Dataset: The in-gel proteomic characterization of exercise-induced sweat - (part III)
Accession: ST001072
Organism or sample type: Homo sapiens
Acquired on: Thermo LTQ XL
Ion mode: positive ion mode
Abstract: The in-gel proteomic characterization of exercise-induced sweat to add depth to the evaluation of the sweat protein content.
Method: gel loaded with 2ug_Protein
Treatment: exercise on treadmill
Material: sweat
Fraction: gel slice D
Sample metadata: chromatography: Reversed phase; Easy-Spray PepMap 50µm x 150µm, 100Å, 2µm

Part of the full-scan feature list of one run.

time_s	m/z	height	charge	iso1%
356	409.440	6.3e2	-	-
362	429.894	5.1e2	-	-
364	371.944	7.2e2	-	-
367	394.301	5.6e2	-	-
372	596.153	5.3e2	-	-
372	389.111	5.2e2	-	-
374	381.409	8.8e2	-	-
374	476.381	5.2e2	-	-
375	818.213	7.2e2	-	-
375	358.889	6.0e2	-	-
377	759.222	7.4e2	-	-
377	400.350	6.8e2	-	-
396	402.981	9.5e2	-	-
401	1037.269	4.5e2	-	-
408	727.162	6.0e2	-	-
415	448.098	8.8e2	-	-
415	355.055	8.6e2	-	-
415	393.408	7.1e2	-	-
415	1038.272	6.2e2	-	-
415	966.248	6.0e2	-	-
415	402.963	5.8e2	-	-
415	379.393	5.5e2	-	-
420	360.150	1.2e3	-	-
420	353.242	7.6e2	-	-
420	799.182	6.8e2	-	-
420	367.992	5.5e2	-	-
426	476.999	7.1e2	-	-
426	413.362	7.1e2	-	-
426	596.153	5.9e2	-	-
430	527.158	1.1e3	-	-
430	373.322	5.6e2	-	-
430	369.372	5.5e2	-	-
433	365.105	2.2e3	-	-
433	437.212	1.3e3	-	-
433	507.099	8.8e2	-	-
438	406.132	2.6e3	-	-
438	388.121	2.5e3	-	-
438	366.175	2.3e3	-	-
438	376.899	7.9e2	-	-
438	421.328	7.6e2	-	-
438	437.126	6.1e2	-	-
438	536.164	4.7e2	-	-
441	832.240	5.7e2	-	-
441	363.022	5.7e2	-	-
441	375.093	4.9e2	-	-
444	393.297	7.0e3	1	24
444	441.297	1.2e3	-	-
444	611.185	8.7e2	-	-
446	508.248	7.1e2	-	-
447	413.266	2.9e3	-	-
447	414.269	1.4e3	-	-
453	391.284	5.5e3	-	-
453	366.139	4.4e3	-	-
458	966.251	6.7e2	-	-
458	448.098	5.5e2	-	-
466	480.892	1.2e3	-	-
466	578.883	8.8e2	-	-
466	381.863	7.5e2	-	-
466	492.052	5.5e2	-	-
474	399.005	8.4e2	-	-
474	534.866	8.3e2	-	-
474	373.899	7.3e2	-	-
474	477.896	7.1e2	-	-
474	603.828	5.9e2	-	-
474	354.077	5.1e2	-	-
482	492.908	8.0e2	-	-
482	395.425	7.2e2	-	-
482	441.961	6.5e2	-	-
482	417.900	5.1e2	-	-
490	380.969	1.0e3	-	-
490	364.974	9.3e2	-	-
490	426.951	8.7e2	-	-
490	635.839	8.0e2	-	-
490	594.808	6.5e2	-	-
490	589.856	6.3e2	-	-
490	507.099	5.6e2	-	-
499	669.173	7.3e2	-	-
499	474.947	6.8e2	-	-
499	639.864	6.4e2	-	-
499	383.918	5.7e2	-	-
499	384.894	5.4e2	-	-
506	373.322	5.6e2	-	-
512	842.776	8.6e2	-	-
512	647.907	6.3e2	-	-
521	679.918	1.6e3	-	-
521	433.081	9.3e2	-	-
521	555.857	8.9e2	-	-
521	459.884	8.7e2	-	-
521	479.900	7.1e2	-	-
521	358.876	6.8e2	-	-
521	747.831	6.4e2	-	-
527	368.889	1.2e3	-	-
527	431.068	1.1e3	-	-
527	848.794	8.1e2	-	-
527	363.021	6.6e2	-	-
527	446.891	6.5e2	-	-
527	364.936	6.4e2	-	-
527	594.835	5.8e2	-	-
527	482.900	5.8e2	-	-
536	433.850	4.7e2	-	-
544	458.921	1.0e3	-	-
544	577.900	7.4e2	-	-
544	353.242	7.0e2	-	-
544	533.854	5.8e2	-	-
544	875.749	5.2e2	-	-
544	387.912	5.1e2	-	-
544	581.118	4.8e2	-	-
544	390.871	4.8e2	-	-
552	460.947	1.9e3	-	-
552	370.885	1.1e3	-	-
552	350.885	5.0e2	-	-
552	636.791	4.7e2	-	-
560	607.209	8.9e2	-	-
560	654.141	7.3e2	-	-
560	564.866	7.2e2	-	-
560	731.837	5.3e2	-	-
560	379.939	5.2e2	-	-
567	590.935	1.7e3	-	-
567	442.984	1.7e3	-	-
567	458.873	7.2e2	-	-
574	560.969	1.1e3	-	-
574	1037.270	6.1e2	-	-
574	498.824	6.0e2	-	-
574	591.850	5.0e2	-	-
574	396.899	3.7e2	-	-
581	649.786	1.1e3	-	-
581	576.889	7.8e2	-	-
581	504.864	7.5e2	-	-
581	562.993	7.2e2	-	-
581	463.876	6.3e2	-	-
581	589.890	4.6e2	-	-
586	395.848	1.1e3	-	-
586	499.858	7.3e2	-	-
586	631.912	6.4e2	-	-
586	476.382	4.9e2	-	-
589	427.019	1.9e3	-	-
589	509.862	6.7e2	-	-
589	482.930	6.5e2	-	-
589	588.912	6.3e2	-	-
595	602.792	1.1e3	-	-
595	431.891	9.0e2	-	-
595	380.860	6.3e2	-	-
595	350.987	5.1e2	-	-
601	742.195	1.7e3	-	-
601	492.860	7.1e2	-	-
601	402.963	5.3e2	-	-
601	475.946	4.3e2	-	-
614	443.920	2.0e3	-	-
614	892.231	1.0e3	-	-
614	394.864	8.7e2	-	-
614	516.888	6.9e2	-	-
614	727.163	6.6e2	-	-
622	435.889	9.2e2	-	-
622	674.962	8.9e2	-	-
622	432.908	7.9e2	-	-
622	463.906	7.1e2	-	-
622	391.893	7.0e2	-	-
622	799.182	6.6e2	-	-
622	659.230	6.5e2	-	-
630	556.976	4.7e3	1	14
630	476.942	3.4e3	-	-
630	458.956	1.8e3	-	-
630	428.995	1.0e3	-	-
630	362.948	1.0e3	-	-
630	355.085	1.0e3	-	-
630	636.866	7.5e2	-	-
630	413.362	6.8e2	-	-
630	483.843	6.3e2	-	-
630	873.202	6.1e2	-	-
630	566.925	5.5e2	-	-
638	457.948	1.3e3	-	-
638	513.811	1.2e3	-	-
638	833.854	9.8e2	-	-
638	565.072	9.0e2	-	-
638	426.972	8.3e2	-	-
638	502.841	5.9e2	-	-
638	452.966	4.9e2	-	-
638	458.892	4.6e2	-	-
645	398.893	1.2e3	-	-
645	463.876	6.0e2	-	-
645	449.113	5.4e2	-	-
645	1039.268	4.5e2	-	-
653	438.965	2.9e3	-	-
653	565.924	2.7e3	-	-
653	471.987	2.1e3	-	-
653	455.992	2.0e3	-	-
653	647.907	8.5e2	-	-
653	433.888	6.9e2	-	-
662	411.945	5.4e3	-	-
662	571.888	4.3e3	-	-
662	459.916	3.7e3	-	-
662	543.942	2.1e3	-	-
662	619.820	9.3e2	-	-
662	965.251	8.9e2	-	-
662	484.830	7.3e2	-	-
662	382.956	5.7e2	-	-
670	434.905	1.0e4	1	13
670	481.898	3.3e3	-	-
670	454.960	2.8e3	-	-
670	719.863	1.6e3	-	-
670	738.767	1.4e3	-	-
670	394.919	1.1e3	-	-
670	492.881	1.1e3	-	-
670	741.844	8.2e2	-	-
670	669.174	7.7e2	-	-
670	607.209	7.0e2	-	-
670	684.202	5.0e2	-	-
678	460.870	2.4e3	-	-
678	684.873	2.3e3	-	-
678	447.880	1.3e3	-	-
678	581.890	1.2e3	-	-
678	652.862	1.0e3	-	-
678	483.886	5.5e2	-	-
686	464.871	5.7e3	-	-
686	465.903	3.4e3	-	-
686	468.881	1.1e3	-	-
686	594.807	9.1e2	-	-
695	399.874	3.4e3	-	-
695	525.938	2.3e3	-	-
695	687.832	1.4e3	-	-
695	618.904	1.3e3	-	-
695	628.855	1.1e3	-	-
702	448.876	1.1e4	1	10
702	584.851	6.0e3	-	-
702	357.895	2.2e3	-	-
702	469.887	2.1e3	-	-
702	530.836	1.8e3	-	-
702	606.901	1.8e3	-	-
702	547.842	1.8e3	-	-
702	432.011	1.8e3	-	-
702	383.917	1.8e3	-	-
702	475.878	1.7e3	-	-
702	612.840	1.7e3	-	-
710	491.924	4.3e3	-	-
710	446.866	4.3e3	-	-
710	570.879	3.9e3	-	-
710	730.803	3.6e3	-	-
710	603.802	2.5e3	-	-
718	436.967	3.1e4	-	-
718	550.960	2.2e4	1	12
718	440.910	6.6e3	-	-
718	406.936	6.4e3	-	-
718	596.846	5.2e3	-	-
718	702.824	4.4e3	-	-
718	506.834	3.1e3	-	-
718	441.872	3.1e3	-	-
725	457.895	1.8e4	-	-
725	675.906	5.6e3	-	-
725	714.809	4.8e3	-	-
725	487.931	4.4e3	-	-
725	959.945	4.1e3	-	-
725	692.952	3.9e3	-	-
725	478.879	3.7e3	-	-
725	591.848	3.7e3	-	-
725	670.950	3.1e3	-	-
725	470.905	3.0e3	-	-
725	694.827	2.9e3	-	-
733	660.874	4.0e4	1	13
733	442.906	3.7e4	-	-
733	571.878	2.7e4	-	-
733	564.892	1.5e4	-	-
733	576.886	1.2e4	-	-
733	430.872	5.9e3	-	-
733	575.845	5.0e3	-	-
733	850.782	4.8e3	-	-
733	419.940	4.5e3	-	-
733	448.911	4.5e3	-	-
733	937.818	3.5e3	-	-
733	368.985	3.2e3	-	-
740	462.892	2.7e4	-	-
740	587.851	2.3e4	-	-
740	464.888	2.1e4	-	-
740	588.837	1.9e4	-	-
740	438.922	1.3e4	-	-
740	494.848	1.2e4	-	-
740	412.908	9.9e3	-	-
740	614.841	8.5e3	-	-
740	548.884	8.4e3	-	-
740	1082.773	7.6e3	-	-
740	595.908	7.3e3	-	-
740	639.831	7.1e3	-	-
740	542.865	6.9e3	-	-
740	589.890	6.6e3	-	-
740	856.807	6.0e3	-	-
740	564.865	5.9e3	-	-
740	710.819	5.0e3	-	-
740	459.933	4.9e3	-	-
740	589.852	4.8e3	-	-
740	445.944	4.7e3	-	-
740	362.940	4.7e3	-	-
740	601.896	4.1e3	-	-
740	480.893	4.0e3	-	-
740	477.916	3.9e3	-	-
740	590.879	3.0e3	-	-
748	408.918	2.2e4	-	-
748	674.850	2.2e4	-	-
748	796.849	2.1e4	-	-
748	884.761	1.6e4	-	-
748	586.873	1.5e4	-	-
748	676.846	1.3e4	-	-
748	974.804	1.2e4	-	-
748	975.834	1.2e4	-	-
748	540.870	1.1e4	-	-
748	970.878	1.0e4	-	-
748	611.853	9.0e3	-	-
748	990.818	8.2e3	-	-
748	573.865	7.3e3	-	-
748	662.857	6.6e3	-	-
748	680.827	6.3e3	-	-
748	538.875	6.2e3	-	-
748	820.787	5.9e3	-	-
748	843.831	5.7e3	-	-
748	446.917	5.7e3	-	-
748	510.820	5.4e3	-	-
748	1109.761	5.2e3	-	-
748	562.876	4.9e3	-	-
748	871.789	4.9e3	-	-
748	724.883	4.1e3	-	-
748	369.941	3.9e3	-	-
748	740.817	3.3e3	-	-
748	459.897	2.9e3	-	-
748	485.938	2.7e3	-	-
755	734.843	2.7e4	-	-
755	556.886	2.6e4	1	20
755	577.897	2.5e4	-	-
755	446.886	2.3e4	-	-
755	612.812	2.1e4	-	-
755	594.924	1.7e4	-	-
755	946.799	1.5e4	1	38
755	460.917	1.5e4	-	-
755	581.919	1.4e4	-	-
755	580.863	1.4e4	-	-
755	692.861	1.3e4	-	-
755	853.780	1.3e4	-	-
755	716.835	1.3e4	-	-
755	890.780	1.1e4	-	-
755	1102.775	1.0e4	-	-
755	956.762	9.9e3	-	-
755	428.889	9.2e3	-	-
755	800.826	9.2e3	-	-
755	810.823	9.1e3	-	-
755	568.871	9.1e3	-	-
755	468.911	8.8e3	-	-
755	836.842	7.4e3	-	-
755	558.874	7.3e3	-	-
755	1004.754	7.2e3	-	-
755	917.796	6.4e3	-	-
755	559.937	5.9e3	-	-
755	584.836	5.6e3	-	-
755	862.762	5.4e3	-	-
755	598.846	5.4e3	-	-
755	658.839	5.2e3	-	-
755	1216.721	5.1e3	-	-
755	405.952	4.8e3	-	-
755	664.854	4.7e3	-	-
755	725.865	4.5e3	-	-
755	973.839	4.1e3	-	-
763	544.893	3.6e4	-	-
763	713.872	2.3e4	-	-
763	842.776	2.2e4	1	30
763	582.859	2.2e4	-	-
763	814.817	2.2e4	-	-
763	718.834	1.5e4	-	-
763	980.786	1.5e4	-	-
763	691.876	1.4e4	-	-
763	870.815	1.3e4	-	-
763	844.813	1.3e4	-	-
763	850.829	1.2e4	-	-
763	944.775	1.0e4	-	-
763	352.897	1.0e4	-	-
763	599.840	9.7e3	-	-
763	444.888	9.6e3	-	-
763	730.899	9.5e3	-	-
763	1026.753	9.3e3	-	-
763	982.769	9.0e3	-	-
763	859.807	8.9e3	-	-
763	706.838	8.8e3	-	-
763	614.810	8.5e3	-	-
763	376.885	8.1e3	-	-
763	966.797	7.8e3	-	-
763	868.782	7.6e3	-	-
763	666.853	7.5e3	-	-
763	1364.686	7.4e3	-	-
763	927.871	7.3e3	-	-
763	794.814	6.7e3	-	-
763	1150.696	6.7e3	-	-
763	969.855	6.6e3	-	-
763	714.783	6.5e3	-	-
763	555.838	6.3e3	-	-
763	578.844	6.2e3	-	-
763	480.860	5.8e3	-	-
763	825.829	5.3e3	-	-
763	1018.744	5.0e3	-	-
763	750.819	4.9e3	-	-
763	422.906	4.8e3	-	-
763	995.784	4.6e3	-	-
763	595.833	4.5e3	-	-
763	598.832	4.2e3	-	-
763	970.830	4.0e3	-	-
763	390.926	4.0e3	-	-
